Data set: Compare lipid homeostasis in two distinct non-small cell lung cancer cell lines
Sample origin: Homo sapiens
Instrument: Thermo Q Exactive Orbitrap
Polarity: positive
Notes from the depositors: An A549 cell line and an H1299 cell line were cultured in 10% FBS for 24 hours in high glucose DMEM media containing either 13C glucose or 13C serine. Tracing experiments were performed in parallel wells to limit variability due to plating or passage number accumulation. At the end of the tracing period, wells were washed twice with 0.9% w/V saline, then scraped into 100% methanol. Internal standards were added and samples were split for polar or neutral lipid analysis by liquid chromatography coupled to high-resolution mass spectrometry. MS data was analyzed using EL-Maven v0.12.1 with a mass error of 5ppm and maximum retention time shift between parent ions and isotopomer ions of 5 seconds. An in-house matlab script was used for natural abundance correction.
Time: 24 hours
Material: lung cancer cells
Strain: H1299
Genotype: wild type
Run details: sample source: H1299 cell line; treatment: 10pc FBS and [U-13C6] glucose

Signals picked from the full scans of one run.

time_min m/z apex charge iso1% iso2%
5.91 299.1618 4.8e5 1 17 -
5.97 271.1693 1.4e6 1 19 2
5.97 716.2007 3.6e5 1 23 -
5.98 275.2581 4.1e5 1 17 -
6.00 468.3895 5.8e5 1 25 -
6.00 512.4158 3.7e5 1 28 -
6.01 319.2843 6.7e5 1 18 -
6.01 336.3107 6.4e5 1 19 -
6.01 460.2938 6.2e5 1 20 4
6.01 424.3631 6.2e5 1 22 -
6.01 380.3369 6.1e5 1 20 -
6.01 504.3201 3.7e5 1 23 -
6.01 416.2677 3.6e5 1 18 -
6.01 363.3104 3.5e5 1 21 -
6.01 421.2229 3.3e5 1 16 -
6.03 310.2351 3.4e5 1 16 -
6.04 288.2533 1.3e6 1 16 -
6.05 269.2475 4.1e5 1 16 -
6.05 365.1359 3.0e5 1 23 -
6.06 489.2984 7.6e5 1 20 4
6.06 343.1539 3.9e5 1 22 -
6.08 335.1650 2.9e6 1 18 4
6.08 330.2096 1.6e6 1 18 5
6.08 329.1536 9.9e5 1 24 3
6.08 327.1744 7.1e5 1 26 -
6.08 669.3232 4.7e5 1 38 8
6.08 691.3051 4.4e5 1 37 7
6.08 708.4896 4.2e5 1 38 -
6.09 357.1470 1.3e6 1 19 4
6.13 664.4634 5.1e5 1 35 9
6.15 440.2677 7.7e5 1 18 4
6.17 304.2896 1.1e6 1 20 -
6.18 586.3011 1.5e6 1 24 4
6.19 564.3192 9.7e5 1 24 5
6.19 620.4369 5.5e5 1 30 7
6.21 511.2803 1.6e6 1 19 3
6.22 285.1847 4.3e5 1 19 -
6.22 533.2623 3.8e5 1 20 -
6.22 298.3467 1.1e6 1 21 2
6.22 355.2242 8.4e5 1 16 -
6.22 576.4106 6.0e5 1 30 -
6.24 325.1585 6.3e5 1 28 -
6.25 299.1615 3.3e5 1 11 -
6.26 421.2323 5.9e5 1 19 -
6.26 289.1538 3.1e5 1 12 -
6.27 383.2039 6.3e5 1 21 -
6.27 354.2307 5.8e5 1 14 -
6.28 361.2219 2.7e6 1 19 2
6.28 259.1540 7.2e5 1 13 -
6.29 532.3844 5.0e5 1 28 7
6.29 468.3084 3.4e5 1 21 13
6.29 390.1699 1.6e6 1 24 3
6.29 251.1431 7.4e5 1 21 -
6.29 412.1518 3.8e5 1 25 -
6.31 458.2924 2.8e6 1 22 3
6.31 498.2850 1.9e6 1 22 3
6.31 476.3031 1.8e6 1 22 3
6.31 440.2818 1.5e6 1 23 3
6.31 304.2894 1.2e6 1 19 -
6.31 520.2670 4.4e5 1 22 -
6.31 299.2579 4.4e5 1 21 -
6.31 313.1433 3.5e5 1 18 -
6.34 279.1591 1.9e6 1 16 -
6.35 301.1409 1.0e6 1 18 -
6.35 488.3581 4.2e5 1 28 -
6.35 339.1575 3.4e5 1 14 -
6.36 393.3083 4.8e5 1 19 7
6.37 273.1849 4.8e5 1 17 -
6.38 313.1586 1.7e6 1 25 3
6.38 268.2635 3.7e5 1 18 -
6.40 344.2254 3.0e6 1 19 4
6.41 697.3545 5.5e5 1 39 6
6.42 719.3364 4.8e5 - - -
6.42 444.3319 3.6e5 1 24 -
6.43 371.1629 1.3e6 1 19 5
6.44 291.2529 3.9e5 1 18 -
6.45 295.1482 1.9e6 1 24 3
6.45 331.1692 1.4e6 1 25 3
6.45 353.1510 1.3e6 1 23 -
6.45 281.2475 3.4e5 1 21 -
6.46 468.3084 6.7e5 1 22 9
6.47 369.1825 3.3e5 1 23 -
6.49 400.3056 3.1e5 - - -
6.50 367.1668 8.7e5 1 29 3
6.51 299.2004 6.1e5 1 21 -
6.51 722.5050 4.2e5 - - -
6.52 494.3241 1.0e6 1 30 9
6.52 497.3342 8.0e5 1 25 10
6.54 321.2398 3.2e5 - - -
6.56 678.4786 7.0e5 1 37 10
6.57 401.2685 6.6e5 - - -
6.62 634.4526 1.3e6 1 34 8
6.62 524.2984 9.5e5 1 26 -
6.62 315.1954 3.5e5 1 21 -
6.67 377.2276 4.4e5 2 37 -
6.67 500.2772 3.7e5 1 25 6
6.67 538.3561 3.3e5 1 31 -
6.68 590.4264 1.3e6 1 30 6
6.70 329.3162 6.6e5 1 20 -
6.70 487.3556 2.4e6 1 25 4
6.70 497.3342 9.6e5 1 24 10
6.70 732.5470 5.0e5 1 38 9
6.70 509.3374 3.8e5 1 24 -
6.72 496.4207 3.0e5 1 25 -
6.73 494.3242 1.3e6 1 28 -
6.73 416.3523 4.4e5 1 29 -
6.74 345.1848 4.0e5 1 25 -
6.74 347.3155 3.2e5 1 20 -
6.74 408.3683 3.0e5 1 23 -
6.75 546.4002 7.7e5 1 33 5
6.75 488.3253 3.8e5 1 25 -
6.75 364.3420 3.4e5 1 22 -
6.75 452.3945 3.3e5 1 24 -
6.76 688.5208 8.6e5 1 35 8
6.76 584.3187 3.2e5 1 27 19
6.76 614.3324 3.7e5 1 23 -
6.78 358.2410 1.8e6 1 19 4
6.78 332.3217 1.1e6 1 23 -
6.78 524.2985 9.2e5 1 23 9
6.79 445.3086 1.3e6 1 23 2
6.79 385.1783 9.6e5 1 20 -
6.79 329.1596 6.6e5 1 15 -
6.79 452.2773 3.3e5 - - -
6.80 363.1964 1.9e6 1 20 4
6.80 517.3300 1.4e6 1 24 4
6.80 403.2327 1.3e6 1 23 2
6.80 539.3118 3.7e5 1 21 -
6.81 329.2111 1.6e6 1 23 3
6.81 316.2305 6.3e5 1 17 5
6.83 297.1638 2.1e6 1 25 2
6.83 644.4947 1.2e6 1 34 7
6.83 337.1562 3.1e5 1 21 -
6.84 313.1587 5.3e5 1 25 -
6.84 502.3740 4.1e5 1 28 -
6.85 520.3401 9.0e5 1 29 6
6.85 523.3501 5.1e5 1 21 -
6.88 544.3401 1.7e6 1 28 6
6.88 547.3501 7.5e5 1 24 4
6.88 568.3398 5.6e5 1 27 -
6.90 600.4684 1.6e6 1 29 6
6.90 486.3497 8.0e5 - - -
6.90 482.3245 3.7e5 1 24 -
6.90 525.3115 3.3e5 - - -
6.91 526.3162 5.6e5 1 23 -
6.93 332.3208 2.1e6 1 20 2
6.93 329.3155 1.3e6 1 18 6
6.93 301.2161 5.8e5 1 20 -
6.94 306.3274 7.1e5 - - -
6.94 636.3146 4.3e5 1 37 11
6.95 614.3326 2.5e6 1 29 6
6.95 326.3781 1.3e6 1 20 3
6.95 556.3294 3.3e5 1 32 -
6.96 592.3506 2.1e6 1 26 6
6.96 288.3169 6.3e5 - - -
6.97 502.2929 3.0e6 1 26 5
6.97 300.2897 2.8e6 1 20 2
6.97 282.2792 2.7e6 1 20 -
6.97 556.4420 1.9e6 1 29 5
6.97 666.4341 5.6e5 1 40 13
6.97 526.2929 6.7e5 1 26 -
6.97 505.3029 6.4e5 1 26 5
6.97 524.2749 5.9e5 1 28 -
6.97 529.3029 4.1e5 1 27 -
6.98 539.3118 2.3e6 1 22 4
6.98 311.1793 2.0e6 1 25 3
6.98 467.2905 1.4e6 1 21 3
6.98 499.3191 3.4e5 1 25 -
6.99 516.3237 3.9e5 - - -
7.02 299.2005 2.2e6 1 23 2
7.02 561.2936 4.8e5 1 24 -
7.04 523.3499 4.7e5 1 27 7
7.04 571.3497 3.2e5 1 33 -
7.04 544.3399 2.2e6 1 28 5
7.04 512.4160 2.0e6 1 28 5
7.04 568.3397 1.3e6 1 30 7
7.04 520.3398 1.2e6 1 29 6
7.04 547.3499 5.4e5 1 23 -
7.04 311.2943 4.6e5 1 20 -
7.05 566.3218 4.3e5 1 33 -
7.06 382.2621 7.4e5 1 20 4
7.11 468.3133 2.8e6 1 23 3
7.11 332.3207 2.1e6 1 22 2
7.11 548.2982 8.3e5 1 23 4
7.11 405.3148 4.7e5 2 50 -
7.11 402.3577 9.4e5 1 22 3
7.12 468.3894 2.0e6 1 25 3
7.13 526.2934 1.8e6 1 28 6
7.13 445.1200 6.5e5 1 28 17
7.13 372.1001 4.1e5 1 10 13
7.13 548.2750 3.6e5 1 30 -
7.13 373.0979 3.4e5 - - -
7.13 570.3554 3.3e5 1 39 10
7.14 505.3028 1.5e6 1 22 4
7.14 529.3028 1.3e6 1 23 -
7.14 524.2749 1.1e6 1 29 6
7.14 259.1905 4.1e5 - - -
7.15 463.1306 8.2e5 1 26 19
7.15 508.3397 4.1e5 1 25 8
7.16 499.3499 1.7e6 1 28 10
7.16 331.3311 1.1e6 - - -
